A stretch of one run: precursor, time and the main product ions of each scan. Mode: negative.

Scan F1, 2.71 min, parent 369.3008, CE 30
mass/charge	59.0140	117.0549	127.1116	127.1232	132.0451	250.0172	255.2549	347.8889
rel. int.	100	65	67	79	73	67	72	73

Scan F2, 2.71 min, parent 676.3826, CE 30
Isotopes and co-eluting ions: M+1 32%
mass/charge	95.0513	115.0404	279.2329	313.3099	438.3199
rel. int.	17	100	47	18	16

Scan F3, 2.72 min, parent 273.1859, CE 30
mass/charge	59.0138	87.0088	136.1039	213.0779
rel. int.	100	45	21	74

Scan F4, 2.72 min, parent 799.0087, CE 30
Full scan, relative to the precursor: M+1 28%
mass/charge	90.0791	102.8632	258.9716	573.1758	712.9072
rel. int.	85	95	97	97	100

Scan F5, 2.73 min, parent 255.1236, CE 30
mass/charge	108.0841	255.1225
rel. int.	83	100

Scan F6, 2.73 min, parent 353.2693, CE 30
mass/charge	66.9451	93.8820	99.9635	170.0549	232.0591	353.2673
rel. int.	30	36	33	31	30	100

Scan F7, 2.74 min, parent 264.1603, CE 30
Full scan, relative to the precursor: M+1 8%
mass/charge	88.1087	113.1127	141.9630	153.1847	264.1608
rel. int.	12	15	12	12	100

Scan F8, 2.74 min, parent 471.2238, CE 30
mass/charge	59.0140	254.8119	317.3635	378.8871	405.8133
rel. int.	100	38	32	31	33

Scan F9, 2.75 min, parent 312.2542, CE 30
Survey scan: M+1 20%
mass/charge	59.0140	70.0296	275.0216
rel. int.	100	66	54

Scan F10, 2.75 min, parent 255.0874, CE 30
mass/charge	87.0083
rel. int.	100

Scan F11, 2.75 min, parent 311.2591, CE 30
mass/charge	51.3683	56.2908	66.2663	76.2953	93.7826	94.1716	96.5947	143.5065	174.2446	192.0466	193.7473	311.2602
rel. int.	17	17	19	17	18	20	21	22	19	17	18	100

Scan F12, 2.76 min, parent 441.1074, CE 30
mass/charge	59.0138	168.8582	357.0146	396.2989	397.3055	425.0769
rel. int.	31	21	34	84	35	100

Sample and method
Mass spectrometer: Thermo Orbitrap ID-X Tribrid
Study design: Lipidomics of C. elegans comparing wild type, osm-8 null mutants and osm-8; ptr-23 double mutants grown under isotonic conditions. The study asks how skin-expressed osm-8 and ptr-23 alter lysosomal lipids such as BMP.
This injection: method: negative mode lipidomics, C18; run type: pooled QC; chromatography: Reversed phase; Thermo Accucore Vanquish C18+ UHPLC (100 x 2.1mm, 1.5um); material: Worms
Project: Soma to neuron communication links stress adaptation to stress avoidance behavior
